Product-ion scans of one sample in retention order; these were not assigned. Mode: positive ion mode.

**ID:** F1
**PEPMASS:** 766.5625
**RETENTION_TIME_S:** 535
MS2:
• 152.1179	45
• 158.9659	42
• 184.0743	999
• 185.0751	129
• 208.0876	39
• 226.9525	67
• 270.9847	46
• 430.9281	40
• 439.3762	39
• 482.3651	45

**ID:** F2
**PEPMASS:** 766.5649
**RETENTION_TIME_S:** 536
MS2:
• 124.9993	35
• 147.0672	46
• 147.1203	35
• 184.0740	999
• 185.0746	110
• 226.9521	43
• 312.2373	36
• 333.2378	95
• 583.4951	33
• 766.5756	106

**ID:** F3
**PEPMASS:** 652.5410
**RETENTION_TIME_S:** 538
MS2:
• 95.0812	146
• 144.1014	144
• 197.0779	146
• 207.1766	191
• 236.1188	162
• 267.2702	139
• 329.2461	290
• 330.2444	201
• 381.2883	154
• 652.5490	999

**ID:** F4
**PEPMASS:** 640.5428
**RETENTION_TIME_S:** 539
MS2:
• 111.0825	74
• 155.1418	67
• 158.9590	74
• 177.1603	121
• 259.2042	67
• 268.2825	81
• 285.2216	72
• 297.2045	181
• 343.2560	71
• 640.5483	999

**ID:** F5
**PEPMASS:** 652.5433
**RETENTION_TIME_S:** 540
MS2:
• 157.1212	171
• 207.1725	177
• 243.9471	191
• 294.9377	180
• 298.3117	191
• 368.2766	210
• 381.3777	191
• 484.7632	171
• 494.2076	182
• 652.5483	999

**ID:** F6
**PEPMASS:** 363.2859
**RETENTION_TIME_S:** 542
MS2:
• 111.0807	247
• 119.0852	247
• 121.1014	321
• 123.0817	999
• 137.0930	244
• 177.1608	335
• 179.1461	735
• 180.1494	267
• 193.1613	326
• 307.2305	426

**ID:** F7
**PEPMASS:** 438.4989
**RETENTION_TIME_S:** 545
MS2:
• 193.1367	58
• 217.9248	50
• 222.1255	55
• 237.0409	52
• 280.9064	56
• 309.1612	57
• 341.2430	50
• 351.2151	64
• 371.1797	60
• 438.5025	999

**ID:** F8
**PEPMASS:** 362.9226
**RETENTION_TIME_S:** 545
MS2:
• 121.0965	430
• 123.0831	708
• 158.9668	604
• 182.0871	382
• 226.9505	784
• 250.1883	361
• 300.8960	458
• 327.1208	382
• 345.2361	368
• 361.2430	999

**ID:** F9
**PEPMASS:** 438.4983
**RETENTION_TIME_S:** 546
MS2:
• 123.0425	24
• 184.0744	32
• 186.2244	27
• 206.1488	27
• 214.2504	25
• 214.2581	29
• 242.2846	28
• 270.3146	27
• 436.4240	25
• 438.5018	999

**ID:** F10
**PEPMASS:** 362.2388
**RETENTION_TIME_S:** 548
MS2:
• 90.9776	999
• 93.0719	695
• 95.0950	767
• 102.9538	658
• 104.9688	573
• 149.1356	731
• 186.1292	573
• 225.0743	658
• 231.0672	585
• 296.0959	609

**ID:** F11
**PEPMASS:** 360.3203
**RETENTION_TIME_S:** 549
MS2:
• 109.1009	749
• 123.0775	823
• 145.1019	779
• 158.9661	705
• 178.9635	661
• 239.1808	632
• 247.0936	573
• 251.1646	999
• 307.2285	793
• 341.2386	632

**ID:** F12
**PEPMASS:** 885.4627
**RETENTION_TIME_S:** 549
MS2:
• 345.1650	183
• 360.3282	189
• 430.9068	208
• 583.2827	211
• 584.2983	221
• 802.5505	186
• 817.4836	999
• 818.4811	507
• 819.4940	397
• 820.4847	221

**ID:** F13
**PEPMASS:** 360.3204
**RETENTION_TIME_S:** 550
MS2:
• 97.0652	999
• 102.9517	781
• 122.9760	690
• 140.9606	854
• 179.1447	763
• 254.8747	490
• 344.2377	981
• 358.2122	981

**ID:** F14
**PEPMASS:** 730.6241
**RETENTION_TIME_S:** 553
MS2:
• 158.9661	199
• 235.1417	128
• 357.1322	203
• 358.1845	110
• 390.8849	132
• 391.2823	114
• 393.2980	999
• 394.2968	185
• 395.3154	116
• 460.8486	122

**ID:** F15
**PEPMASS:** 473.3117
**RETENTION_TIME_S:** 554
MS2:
• 132.9887	158
• 173.0340	150
• 200.9551	158
• 249.0657	365
• 305.1269	650
• 306.1316	313
• 353.1156	168
• 361.1951	999
• 362.1966	409
• 417.2419	176

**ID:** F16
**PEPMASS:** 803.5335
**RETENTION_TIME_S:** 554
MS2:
• 158.9603	148
• 184.0741	157
• 226.9526	259
• 394.8840	98
• 395.1577	95
• 413.2649	999
• 414.2685	253
• 429.2328	145
• 743.4517	103
• 745.4697	97

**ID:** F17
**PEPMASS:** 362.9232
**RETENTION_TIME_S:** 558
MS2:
• 104.9649	283
• 157.1441	289
• 158.9638	999
• 161.0373	277
• 176.9728	266
• 209.0823	543
• 215.1428	289
• 226.9511	468
• 266.2044	456
• 305.2024	364

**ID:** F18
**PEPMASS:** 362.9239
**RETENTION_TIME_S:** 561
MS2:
• 123.0820	999
• 135.0818	797
• 158.9657	702
• 184.8822	567
• 205.1609	945
• 251.0448	608
• 267.0617	554
• 278.1442	675
• 361.1712	554
• 361.2451	756

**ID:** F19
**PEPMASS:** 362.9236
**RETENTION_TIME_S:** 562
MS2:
• 158.9636	999
• 177.1230	172
• 226.9532	185
• 240.0591	233
• 263.0864	207
• 293.2058	182
• 303.1924	172
• 307.2254	396
• 334.2498	176
• 361.2452	239

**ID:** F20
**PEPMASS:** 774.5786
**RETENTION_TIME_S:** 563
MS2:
• 104.1077	158
• 158.9636	202
• 184.0763	263
• 226.9521	489
• 294.9310	101
• 325.2047	96
• 430.9608	102
• 464.0883	93
• 659.5582	101
• 774.5877	999

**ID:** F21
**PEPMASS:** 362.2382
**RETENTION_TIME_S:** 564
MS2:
• 90.9756	156
• 107.0823	174
• 109.0667	154
• 122.9770	146
• 145.0996	159
• 158.9651	298
• 177.1275	146
• 179.1406	247
• 333.2426	343
• 362.2411	999

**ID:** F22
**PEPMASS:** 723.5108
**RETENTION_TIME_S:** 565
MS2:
• 136.0051	157
• 158.9629	167
• 207.1353	155
• 298.2706	160
• 326.2065	162
• 380.9506	182
• 386.2711	253
• 394.2953	140
• 439.3714	147
• 723.5115	999

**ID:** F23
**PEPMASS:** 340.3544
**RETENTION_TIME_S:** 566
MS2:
• 114.0877	67
• 145.9256	29
• 169.9849	48
• 172.1714	74
• 255.1199	77
• 321.2123	67
• 323.1770	34
• 337.1746	43
• 337.8436	66
• 340.3580	999

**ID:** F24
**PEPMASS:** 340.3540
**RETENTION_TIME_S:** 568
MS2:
• 114.1281	178
• 121.1009	197
• 132.0129	136
• 135.0115	222
• 135.1156	152
• 197.0869	130
• 203.0119	143
• 229.1685	92
• 273.1391	155
• 340.3583	999

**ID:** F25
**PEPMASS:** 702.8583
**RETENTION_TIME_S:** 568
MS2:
• 208.8924	182
• 226.9513	999
• 294.9441	188
• 361.8909	200
• 362.3453	182
• 364.3521	197
• 371.1644	179
• 417.3929	200
• 617.4890	179
• 700.5859	188

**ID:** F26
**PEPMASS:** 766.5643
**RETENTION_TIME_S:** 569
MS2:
• 123.0798	98
• 184.0731	999
• 216.9297	89
• 226.9522	158
• 337.8504	113
• 362.9264	95
• 393.2996	251
• 430.9084	92
• 441.3011	89
• 766.5712	129

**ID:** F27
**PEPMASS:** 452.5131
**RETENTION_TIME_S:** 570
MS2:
• 158.9577	131
• 175.9547	142
• 184.8909	155
• 186.8875	158
• 228.9603	131
• 262.8700	125
• 266.9871	180
• 324.3009	150
• 450.3606	166
• 452.5122	999

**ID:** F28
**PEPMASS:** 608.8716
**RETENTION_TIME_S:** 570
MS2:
• 135.0022	169
• 158.9631	188
• 200.9517	999
• 218.9217	207
• 249.1127	188
• 270.9732	326
• 280.8912	179
• 336.9277	415
• 465.2855	195
• 606.3915	195

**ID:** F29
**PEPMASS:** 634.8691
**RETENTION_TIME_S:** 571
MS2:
• 198.2115	228
• 199.0558	162
• 218.9158	178
• 226.9533	999
• 263.1381	190
• 279.1911	175
• 428.8320	162
• 457.4331	153
• 472.2442	175
• 499.3183	150

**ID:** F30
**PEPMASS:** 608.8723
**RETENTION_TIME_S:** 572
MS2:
• 101.0265	199
• 200.9533	999
• 225.0686	189
• 226.9513	189
• 252.8781	163
• 268.9375	153
• 270.9806	166
• 279.1215	234
• 395.1582	192
• 547.3835	205

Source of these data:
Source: Acropora yongei
Acquired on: maXis
Extract: 70% methanol
Material: coral tissue extract
Method: C18 UPLC, positive ESI, maXis Q-TOF
Title: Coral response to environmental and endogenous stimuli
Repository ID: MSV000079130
